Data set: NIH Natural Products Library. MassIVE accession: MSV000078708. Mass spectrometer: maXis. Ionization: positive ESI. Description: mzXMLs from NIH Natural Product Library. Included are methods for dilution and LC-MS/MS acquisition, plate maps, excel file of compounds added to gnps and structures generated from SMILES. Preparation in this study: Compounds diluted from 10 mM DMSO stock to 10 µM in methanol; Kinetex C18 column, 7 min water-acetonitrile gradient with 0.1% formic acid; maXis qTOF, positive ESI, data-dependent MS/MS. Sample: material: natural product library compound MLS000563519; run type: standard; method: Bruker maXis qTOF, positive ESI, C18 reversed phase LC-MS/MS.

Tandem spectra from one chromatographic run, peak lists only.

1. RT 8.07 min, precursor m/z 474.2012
107.0486 | 24 / 116.0534 | 62 / 135.0477 | 19 / 153.0545 | 45 / 169.0921 | 14 / 171.0654 | 26 / 172.1150 | 100 / 173.1187 | 19 / 250.1062 | 15 / 253.0738 | 21 / 362.2265 | 98 / 363.2339 | 17 / 365.1864 | 25 / 417.2883 | 24

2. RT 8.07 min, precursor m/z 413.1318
148.1117 | 46 / 153.0203 | 30 / 154.0635 | 32 / 171.0101 | 26 / 189.0142 | 43 / 208.0833 | 30 / 269.1898 | 25 / 291.6964 | 25 / 301.1384 | 100 / 302.1452 | 26 / 303.1463 | 27 / 338.2145 | 40 / 371.1569 | 32 / 400.8380 | 33

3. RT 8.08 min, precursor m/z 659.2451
223.1443 | 65 / 245.1303 | 28 / 269.1462 | 61 / 333.1403 | 42 / 334.1302 | 43 / 353.2076 | 61 / 417.2733 | 34 / 443.3179 | 39 / 465.3314 | 34 / 466.3344 | 27 / 547.3340 | 48 / 549.3447 | 37 / 577.4547 | 37 / 599.4385 | 100

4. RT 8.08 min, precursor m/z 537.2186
121.1125 | 77 / 163.1132 | 100 / 164.1111 | 68 / 189.0952 | 66 / 191.1258 | 72 / 196.9701 | 68 / 246.8139 | 71 / 313.1204 | 68 / 381.7840 | 85 / 408.7787 | 82 / 468.2605 | 68 / 481.2762 | 72 / 533.8531 | 74 / 534.3692 | 94

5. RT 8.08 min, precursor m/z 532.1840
105.0319 | 63 / 117.0921 | 67 / 135.0893 | 56 / 149.0263 | 64 / 196.9756 | 76 / 236.9801 | 68 / 263.1698 | 56 / 288.7973 | 61 / 342.2564 | 63 / 377.2128 | 57 / 482.3798 | 56 / 495.3095 | 100 / 529.3898 | 76 / 530.3970 | 75

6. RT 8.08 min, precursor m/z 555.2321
174.9338 | 11 / 208.1350 | 10 / 234.1161 | 16 / 272.0362 | 20 / 285.8117 | 12 / 296.3170 | 10 / 326.3011 | 13 / 331.1727 | 10 / 334.1348 | 10 / 391.2782 | 19 / 503.2595 | 11 / 552.3839 | 13 / 553.2925 | 14 / 553.3769 | 100

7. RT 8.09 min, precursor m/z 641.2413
108.0455 | 29 / 121.0138 | 100 / 219.1272 | 33 / 250.1876 | 32 / 251.1335 | 33 / 252.1549 | 33 / 255.2362 | 33 / 278.1551 | 33 / 283.2634 | 48 / 352.8045 | 33 / 373.3034 | 30 / 413.2612 | 56 / 639.4099 | 51 / 639.4180 | 43

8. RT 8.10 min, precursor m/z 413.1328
105.9684 | 6 / 116.8469 | 6 / 128.0699 | 6 / 171.0058 | 34 / 172.0041 | 7 / 172.0244 | 7 / 188.9744 | 7 / 189.0163 | 78 / 190.0186 | 10 / 191.0162 | 6 / 253.1392 | 6 / 264.0492 | 6 / 301.1406 | 100 / 302.1454 | 18

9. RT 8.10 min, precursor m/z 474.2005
116.0536 | 38 / 153.0501 | 22 / 172.1160 | 73 / 173.1188 | 38 / 248.0879 | 35 / 249.0613 | 33 / 360.2198 | 64 / 361.1945 | 32 / 362.2297 | 100 / 365.1990 | 34 / 366.7459 | 22 / 413.2744 | 29 / 471.0973 | 30 / 472.3421 | 29

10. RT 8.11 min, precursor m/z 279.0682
96.9199 | 22 / 121.0316 | 53 / 149.0225 | 100 / 150.0268 | 21 / 150.0902 | 42 / 164.0196 | 38 / 167.9994 | 44 / 171.9669 | 25 / 181.9557 | 33 / 194.0013 | 27 / 238.0755 | 32 / 249.1179 | 21 / 256.0608 | 21 / 263.1379 | 17

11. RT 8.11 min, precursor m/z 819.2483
107.9671 | 10 / 157.1074 | 10 / 158.9650 | 21 / 226.9500 | 29 / 252.8827 | 11 / 272.8798 | 13 / 361.2741 | 10 / 363.0808 | 11 / 376.3211 | 11 / 391.0298 | 10 / 429.2384 | 100 / 430.2439 | 15 / 431.2426 | 18 / 431.2977 | 11

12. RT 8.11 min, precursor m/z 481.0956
148.9342 | 16 / 155.0634 | 14 / 170.9995 | 14 / 176.0045 | 13 / 188.9804 | 16 / 209.0359 | 20 / 254.0361 | 15 / 301.1451 | 84 / 302.1345 | 25 / 366.1935 | 13 / 374.6935 | 16 / 413.2670 | 100 / 414.0880 | 13 / 478.2630 | 16
